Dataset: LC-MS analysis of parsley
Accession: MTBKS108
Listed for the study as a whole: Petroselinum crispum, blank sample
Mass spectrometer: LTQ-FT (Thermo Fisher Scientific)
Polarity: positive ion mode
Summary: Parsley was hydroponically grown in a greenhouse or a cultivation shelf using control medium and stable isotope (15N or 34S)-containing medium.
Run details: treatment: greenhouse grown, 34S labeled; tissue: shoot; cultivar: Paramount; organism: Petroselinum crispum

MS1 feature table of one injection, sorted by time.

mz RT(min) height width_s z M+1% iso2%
522.2184 35.16 3.1e4 22 1 32 -
526.2416 35.16 2.7e4 24 - - -
436.1814 35.19 7.1e4 16 1 23 -
571.2365 35.22 1.2e5 16 1 24 6
533.2804 35.22 8.5e4 16 1 25 4
512.2701 35.22 5.1e4 14 1 29 -
364.1602 35.22 2.9e4 16 1 22 -
581.6426 35.22 2.7e4 10 - - -
526.2491 35.22 2.7e4 12 - - -
331.1023 35.22 2.6e4 12 1 14 -
555.2624 35.22 2.5e4 14 1 27 -
495.2436 35.22 2.5e4 12 1 32 -
650.0689 35.22 2.5e4 8 - - -
581.6340 35.29 3.0e4 24 - - -
319.1362 35.32 2.3e4 20 1 13 -
335.1102 35.36 4.3e4 20 1 15 -
581.5999 35.36 2.6e4 10 - - -
297.1543 35.39 5.6e4 20 1 15 -
388.2176 35.39 3.5e4 18 1 14 -
485.2593 35.39 2.6e4 14 1 24 -
351.1774 35.49 8.5e4 16 1 15 -
482.2598 35.49 2.9e4 12 1 24 -
527.2101 35.49 2.9e4 16 1 26 -
534.3122 35.52 3.6e4 16 1 26 -
581.6438 35.52 3.2e4 6 - - -
566.2447 35.52 3.2e4 16 1 29 -
526.2500 35.52 3.1e4 8 - - -
650.0688 35.52 2.7e4 8 - - -
613.9549 35.52 2.6e4 10 - - -
531.2073 35.56 2.7e4 20 1 26 -
497.2026 35.59 1.1e5 14 1 12 -
406.2436 35.59 1.0e5 14 1 18 -
581.6195 35.59 2.9e4 22 - - -
439.1994 35.59 2.6e4 10 - - -
391.2843 35.59 2.4e4 218 - - -
353.1958 35.62 5.4e4 16 1 22 -
650.0466 35.62 2.5e4 28 - - -
427.2174 35.62 2.4e4 14 1 18 -
613.9339 35.62 2.3e4 28 - - -
736.2297 35.65 7.0e4 18 1 31 -
526.2118 35.65 2.3e4 20 - - -
642.2606 35.68 7.1e4 16 1 24 -
325.1492 35.68 6.6e4 16 1 13 -
649.2915 35.68 6.1e4 12 1 26 -
581.5880 35.68 2.7e4 8 - - -
666.3180 35.68 2.6e4 14 - - -
624.3438 35.72 3.3e4 14 1 28 -
564.2863 35.72 2.5e4 16 - - -
526.2236 35.75 2.8e4 35 - - -
581.6125 35.79 2.8e4 29 - - -
650.0364 35.79 2.4e4 24 - - -
454.2281 35.82 4.9e4 17 1 23 -
536.1973 35.82 3.6e4 19 1 22 -
436.1449 35.86 9.7e4 25 1 20 -
265.0918 35.86 6.3e4 23 1 10 -
854.2561 35.86 6.3e4 23 1 35 12
485.2592 35.89 3.2e4 15 1 27 -
580.1873 35.97 6.7e4 20 1 30 5
558.2392 35.97 5.6e4 15 1 21 -
536.1609 35.97 3.3e4 19 1 22 -
444.2074 36.00 8.9e4 23 1 18 -
467.1547 36.00 4.7e4 23 1 25 -
387.0921 36.00 3.0e4 19 1 17 -
382.1707 36.00 2.9e4 23 1 23 -
367.1334 36.04 2.6e4 22 1 16 -
440.1486 36.10 3.3e4 18 1 25 -
427.1571 36.10 3.0e4 14 1 11 -
442.1443 36.14 5.5e4 18 1 20 -
362.1233 36.14 2.7e4 14 1 24 -
581.5958 36.14 2.6e4 18 - - -
524.2340 36.17 3.3e4 47 1 29 -
650.0095 36.17 2.7e4 29 - - -
803.2241 36.17 2.6e4 14 1 41 -
456.2439 36.17 2.6e4 18 - - -
613.8984 36.17 2.4e4 24 - - -
382.2072 36.17 2.4e4 14 1 15 -
399.1650 36.20 7.9e4 16 1 19 -
434.2021 36.20 7.0e4 18 1 20 -
439.2174 36.20 3.8e4 16 1 17 -
526.2060 36.20 2.4e4 20 - - -
526.1969 36.23 2.7e4 16 - - -
581.5858 36.26 3.1e4 19 - - -
485.2595 36.26 3.0e4 30 1 23 -
312.1653 36.33 1.2e5 18 1 17 -
481.2257 36.33 5.7e4 17 1 23 -
295.1025 36.33 4.0e4 15 - - -
581.6150 36.33 3.4e4 15 - - -
650.0372 36.33 3.1e4 18 - - -
526.2250 36.33 3.0e4 13 - - -
613.9277 36.33 2.9e4 13 - - -
401.2383 36.33 2.4e4 13 - - -
690.6646 36.33 2.4e4 7 - - -
297.1908 36.36 8.9e4 13 1 12 -
581.6030 36.36 4.1e4 9 - - -
526.2126 36.36 3.9e4 13 - - -
650.0236 36.36 3.6e4 13 - - -
613.9114 36.36 3.1e4 13 - - -
480.4562 36.36 2.9e4 13 - - -
690.6496 36.36 2.6e4 9 - - -
736.6926 36.36 2.5e4 15 - - -
882.4191 36.36 2.4e4 15 1 52 -
496.2391 36.39 5.5e4 22 1 22 -
577.3072 36.39 5.2e4 13 1 28 -
622.3650 36.39 4.9e4 15 1 27 -
615.2629 36.39 3.6e4 15 1 34 14
619.3442 36.39 3.2e4 17 1 30 -
502.2497 36.42 8.0e4 15 1 18 -
541.2759 36.42 5.2e4 15 1 21 -
526.2014 36.42 2.7e4 7 - - -
613.9218 36.48 2.3e4 13 - - -
365.1572 36.51 6.5e4 15 1 21 10
499.2652 36.51 3.1e4 11 - - -
526.2325 36.51 3.0e4 17 - - -
650.0459 36.51 2.8e4 15 - - -
552.5457 36.51 2.7e4 30 - - -
523.2024 36.57 6.3e4 17 1 22 -
506.1872 36.57 3.2e4 32 1 30 -
581.6251 36.57 2.6e4 17 - - -
613.9535 36.61 2.3e4 15 - - -
476.1764 36.64 6.3e4 20 - - -
487.2076 36.64 3.0e4 10 1 24 -
526.2407 36.70 4.3e4 14 - - -
581.6348 36.70 4.0e4 10 - - -
650.0602 36.70 3.6e4 14 - - -
613.9425 36.70 3.4e4 14 - - -
804.3294 36.73 6.2e4 14 1 48 -
526.2497 36.73 5.1e4 18 1 20 -
802.2773 36.73 4.4e4 16 1 43 -
474.2183 36.73 2.4e4 18 - - -
501.2366 36.80 1.0e5 12 1 8 4
541.2291 36.80 6.0e4 14 1 19 -
483.2260 36.80 5.1e4 12 1 23 -
707.2766 36.80 4.5e4 14 1 32 -
724.3029 36.80 4.4e4 24 1 30 -
581.6168 36.80 3.8e4 17 - - -
526.2256 36.80 3.6e4 22 - - -
521.2598 36.80 3.5e4 16 1 19 -
613.9206 36.80 3.0e4 33 - - -
418.2285 36.80 2.7e4 20 - - -
653.2079 36.80 2.5e4 20 1 39 -
491.1550 36.84 7.8e4 17 1 26 -
327.1075 36.84 6.2e4 20 1 17 11
344.1282 36.84 3.3e4 20 - - -
707.1279 36.84 2.3e4 24 1 41 -
489.1605 36.88 8.6e4 17 - - -
788.2982 36.88 4.7e4 17 1 33 -
815.2615 36.88 3.4e4 15 1 41 -
578.3387 36.88 2.5e4 14 - - -
1033.2276 36.88 2.4e4 20 1 36 -
386.1446 36.91 1.1e5 20 1 16 -
372.1654 36.91 5.4e4 18 1 18 -
828.3504 36.91 3.7e4 16 1 43 -
670.2140 36.91 3.2e4 20 1 27 -
344.1270 36.91 2.9e4 28 1 21 -
344.1391 36.91 2.9e4 20 1 13 93
480.4694 36.91 2.9e4 35 - - -
736.6996 36.91 2.6e4 26 - - -
608.3129 36.91 2.3e4 17 1 30 -
502.2497 36.94 8.4e4 16 1 25 -
365.0633 36.94 4.2e4 24 - - -
636.2411 36.94 3.5e4 10 2 41 -
581.6058 36.94 3.4e4 28 - - -
526.2162 36.94 3.2e4 24 - - -
341.1802 36.94 2.9e4 8 - - -
473.1905 36.98 2.6e4 10 2 62 -
526.2063 37.01 3.5e4 28 - - -
480.4505 37.01 2.4e4 28 - - -
371.2066 37.01 2.3e4 15 - - -
581.5944 37.07 3.9e4 25 - - -
684.3441 37.07 3.1e4 11 1 28 -
613.9041 37.07 3.0e4 25 - - -
526.1991 37.10 3.6e4 11 - - -
581.5867 37.10 3.6e4 9 - - -
650.0074 37.10 3.4e4 13 - - -
613.8957 37.10 2.9e4 9 - - -
480.4444 37.10 2.7e4 9 - - -
690.6309 37.10 2.6e4 17 - - -
552.5086 37.10 2.3e4 13 - - -
341.1807 37.13 1.2e5 15 1 19 -
1281.3375 37.13 1.1e5 11 1 54 29
504.2192 37.13 1.0e5 13 1 23 -
379.1366 37.13 9.8e4 19 1 15 9
363.1626 37.16 3.5e4 19 1 16 -
773.2142 37.20 3.8e4 19 1 37 -
516.2291 37.20 3.8e4 13 1 18 -
838.3855 37.23 7.7e4 13 1 35 8
859.2142 37.23 6.3e4 13 1 36 9
439.2176 37.23 2.7e4 15 1 24 -
512.2704 37.23 2.3e4 11 1 27 -
727.2085 37.26 3.3e4 13 1 37 -
498.2548 37.29 3.3e4 11 1 24 -
481.2283 37.29 2.7e4 13 - - -
536.1978 37.32 3.1e4 39 1 16 -
526.2488 37.32 2.6e4 17 1 31 -
581.6055 37.38 3.6e4 12 - - -
526.2151 37.38 3.4e4 12 - - -
650.0280 37.38 3.1e4 19 - - -
690.6531 37.38 2.6e4 17 - - -
465.2333 37.38 2.4e4 11 1 31 -
480.4581 37.38 2.3e4 12 - - -
736.6955 37.38 2.3e4 17 - - -
452.2130 37.42 4.2e4 21 1 18 -
659.2897 37.42 4.0e4 14 1 34 -
1381.3720 37.42 2.4e4 10 1 70 -
1189.3280 37.45 6.0e4 12 1 75 26
621.3337 37.45 4.7e4 12 1 32 -
666.3916 37.45 3.9e4 14 1 28 -
550.2137 37.48 1.0e5 19 1 24 -
533.1869 37.48 8.0e4 19 1 24 -
581.5847 37.48 3.0e4 6 - - -
526.1968 37.48 2.7e4 8 - - -
613.8948 37.48 2.4e4 16 - - -
478.2285 37.52 3.1e4 19 1 20 -
415.1600 37.55 2.7e4 16 1 19 -
355.1025 37.58 4.6e4 23 1 19 -
757.1981 37.61 5.5e4 11 1 34 -
444.1866 37.61 3.9e4 13 1 23 -
912.4093 37.61 3.3e4 19 1 44 -
526.2124 37.65 3.0e4 8 - - -
544.1764 37.68 5.4e4 14 1 25 -
283.1541 37.68 3.4e4 36 - - -
542.1808 37.68 2.8e4 14 1 36 -
503.2491 37.71 5.4e4 15 1 25 -
439.2176 37.71 4.5e4 14 1 27 -
371.2066 37.71 4.2e4 15 1 28 -
525.2523 37.71 3.7e4 13 1 18 -
445.2070 37.71 3.6e4 36 1 29 -
480.2346 37.71 2.7e4 31 1 25 -
370.2073 37.71 2.4e4 17 - - -
503.2701 37.74 8.7e4 13 1 20 -
341.2170 37.74 6.2e4 13 1 18 -
684.3444 37.74 3.3e4 11 1 29 -
650.0065 37.74 2.9e4 10 - - -
613.8964 37.74 2.7e4 11 - - -
526.1976 37.74 2.5e4 13 - - -
344.2279 37.77 8.4e4 13 1 15 -
343.1752 37.77 4.6e4 15 1 19 -
942.4558 37.77 3.8e4 19 1 48 -
581.5852 37.77 3.0e4 17 - - -
581.5939 37.81 3.3e4 25 - - -
650.0175 37.81 2.9e4 34 - - -
598.2711 37.81 2.3e4 11 - - -
389.2171 37.87 9.4e4 15 1 23 -
601.2296 37.87 8.5e4 13 1 22 -
882.3975 37.87 7.0e4 17 1 51 8
454.2285 37.87 4.0e4 13 - - -
485.2232 37.87 3.0e4 17 1 22 -
501.1608 37.87 2.8e4 40 1 31 -
585.2554 37.87 2.7e4 13 - - -
613.9270 37.87 2.6e4 5 - - -
608.3313 37.90 1.1e5 11 1 20 -
527.2522 37.90 5.0e4 11 1 22 -
545.2630 37.90 3.8e4 11 1 21 -
526.2125 37.90 2.6e4 25 - - -
736.7123 37.93 2.6e4 17 - - -
940.4407 37.96 1.1e5 15 1 40 15
801.2252 37.96 1.0e5 13 1 44 14
526.2294 37.96 4.5e4 17 - - -
581.6217 37.96 4.5e4 11 - - -
650.0454 37.96 4.0e4 15 - - -
613.9325 37.96 3.7e4 19 - - -
521.2599 37.96 3.6e4 27 1 40 -
480.4716 37.96 3.1e4 9 - - -
690.6700 37.96 3.1e4 21 - - -
552.5416 37.96 2.7e4 15 - - -
1381.2898 37.96 2.3e4 13 - - -
409.1836 37.99 1.0e5 13 1 18 -
667.2453 37.99 9.5e4 14 1 29 -
295.1024 37.99 6.5e4 13 1 12 -
565.2137 37.99 3.1e4 14 1 35 -
393.2098 37.99 3.0e4 13 - - -
388.2480 37.99 2.9e4 15 1 34 -
209.1536 37.99 2.7e4 13 - - -
552.2293 38.02 7.8e4 12 1 25 -
673.2712 38.02 7.1e4 14 1 32 9
462.1974 38.02 6.3e4 17 1 23 -
448.2182 38.02 5.6e4 15 1 21 -
805.3141 38.02 5.1e4 14 1 36 -
427.1448 38.02 4.3e4 14 1 23 -
799.2885 38.02 4.2e4 14 1 31 -
441.1160 38.02 4.1e4 21 1 28 -
526.2204 38.02 4.1e4 8 - - -
581.6100 38.02 3.7e4 10 - - -
937.3566 38.02 3.1e4 12 1 45 -
480.4635 38.02 2.9e4 14 - - -
776.2987 38.02 2.5e4 17 1 41 -
684.2717 38.02 2.5e4 10 - - -
1224.4956 38.02 2.4e4 14 1 68 -
559.1876 38.02 2.4e4 14 - - -
954.3827 38.02 2.3e4 14 1 86 -
403.1602 38.05 4.3e4 17 1 18 -
420.1943 38.05 2.9e4 17 1 27 97
526.2348 38.05 2.6e4 19 - - -
526.2164 38.09 3.5e4 21 - - -
434.2025 38.09 3.2e4 15 - - -
374.1448 38.09 2.8e4 21 - - -
483.2805 38.12 9.2e4 12 1 20 -
581.6362 38.12 4.2e4 8 - - -
650.0640 38.12 3.7e4 6 - - -
526.2438 38.12 3.7e4 6 - - -
615.2503 38.12 3.5e4 13 - - -
480.4845 38.12 2.7e4 10 - - -
884.4142 38.15 4.6e4 15 1 47 -
718.2552 38.15 3.6e4 11 1 33 -
1116.3428 38.15 2.4e4 11 1 64 -
532.2229 38.18 2.8e4 17 1 24 -
476.2707 38.18 2.4e4 14 - - -
465.2334 38.21 6.0e4 29 1 23 -
1393.3190 38.21 3.9e4 10 1 61 32
1054.2681 38.21 3.3e4 9 1 58 -
581.5825 38.21 2.9e4 11 - - -
526.1962 38.21 2.7e4 13 - - -
650.0018 38.21 2.7e4 11 - - -
820.3435 38.21 2.6e4 11 1 52 -
556.2394 38.24 1.1e5 17 1 23 -
581.5968 38.24 4.1e4 8 - - -
316.1016 38.24 4.0e4 15 - - -
876.3500 38.24 3.9e4 10 1 47 -
526.2078 38.24 3.9e4 8 - - -
613.9069 38.24 3.3e4 8 - - -
518.2448 38.24 3.0e4 17 - - -
690.6437 38.24 2.9e4 10 - - -
552.5178 38.24 2.5e4 8 - - -
462.2549 38.24 2.3e4 21 - - -
798.3396 38.28 3.5e4 12 1 51 -
315.1802 38.28 3.2e4 8 1 19 -
480.4546 38.28 2.6e4 46 - - -
874.3540 38.28 2.5e4 10 1 42 -
796.3436 38.28 2.4e4 10 1 40 -
309.1908 38.31 1.0e5 8 1 14 -
447.2228 38.31 6.8e4 16 1 25 -
354.1760 38.31 3.6e4 23 1 16 -
528.1926 38.35 5.2e4 18 1 22 -
581.6077 38.35 3.9e4 14 - - -
573.2759 38.35 3.5e4 12 - - -
650.0345 38.35 3.4e4 14 - - -
613.9224 38.35 3.4e4 12 - - -
425.0928 38.35 3.1e4 23 - - -
333.1909 38.35 3.0e4 25 1 20 -
690.6591 38.35 2.6e4 25 - - -
627.1926 38.38 4.4e4 14 1 28 -
578.2481 38.38 3.8e4 14 1 21 -
881.4599 38.38 2.5e4 10 1 42 -
767.3337 38.38 2.4e4 10 1 40 -
478.1921 38.41 1.1e5 18 1 19 -
644.2191 38.41 3.5e4 14 1 28 -
784.3612 38.41 2.5e4 12 - - -
339.0921 38.41 2.4e4 14 - - -
611.1610 38.44 5.9e4 13 1 32 -
454.2284 38.44 4.2e4 17 1 22 -
672.2869 38.44 3.5e4 10 1 33 -
371.2065 38.47 9.2e4 13 1 20 -
406.2436 38.47 5.2e4 13 1 22 -
510.2185 38.47 3.0e4 15 1 27 -
526.2496 38.51 3.8e4 13 1 20 -
456.2077 38.51 3.5e4 13 1 20 -
526.2079 38.51 3.3e4 17 - - -
348.2019 38.54 4.3e4 45 - - -
670.2350 38.54 4.1e4 15 1 36 -
650.0192 38.54 2.9e4 25 - - -
613.9066 38.54 2.6e4 17 - - -
358.2257 38.60 1.1e5 17 - - -
295.1572 38.60 8.8e4 15 1 13 -
581.6248 38.60 4.3e4 11 - - -
561.2182 38.60 4.1e4 23 1 28 -
526.2324 38.60 3.9e4 11 - - -
690.6762 38.60 2.9e4 32 - - -
423.1629 38.62 7.4e4 19 1 18 8
427.1238 38.62 2.9e4 21 1 26 -
407.1890 38.62 2.8e4 17 - - -
581.6147 38.66 5.0e4 9 - - -
526.2233 38.66 4.6e4 11 - - -
613.9257 38.66 3.8e4 11 - - -
480.4651 38.66 3.6e4 11 - - -
690.6625 38.66 3.3e4 15 - - -
552.5345 38.66 3.0e4 9 - - -
736.7072 38.66 2.8e4 9 - - -
402.2267 38.66 2.7e4 19 - - -
1381.2741 38.66 2.4e4 34 - - -
462.1609 38.66 2.4e4 21 1 27 -
1453.3407 38.69 9.6e4 13 1 70 32
650.0384 38.69 3.9e4 11 - - -
417.1758 38.69 2.7e4 15 1 21 -
452.2130 38.72 1.1e5 15 1 18 -
1247.3696 38.72 3.9e4 13 1 57 33
489.2910 38.72 2.8e4 12 - - -
442.0277 38.72 2.6e4 15 - - -
650.0658 38.79 2.9e4 8 - - -
554.2449 38.79 2.8e4 24 - - -
613.9511 38.79 2.5e4 10 - - -
484.2756 38.82 1.1e5 13 1 26 -
309.1908 38.82 7.8e4 15 1 14 -
449.2386 38.82 3.9e4 12 1 20 -
209.1537 38.82 2.9e4 15 - - -
467.2490 38.82 2.4e4 12 - - -
613.9375 38.85 3.0e4 19 - - -
480.4717 38.85 2.5e4 26 - - -
404.2281 38.88 5.8e4 15 1 17 16
652.3577 38.88 5.3e4 13 1 26 -
645.2560 38.88 5.3e4 13 1 24 -
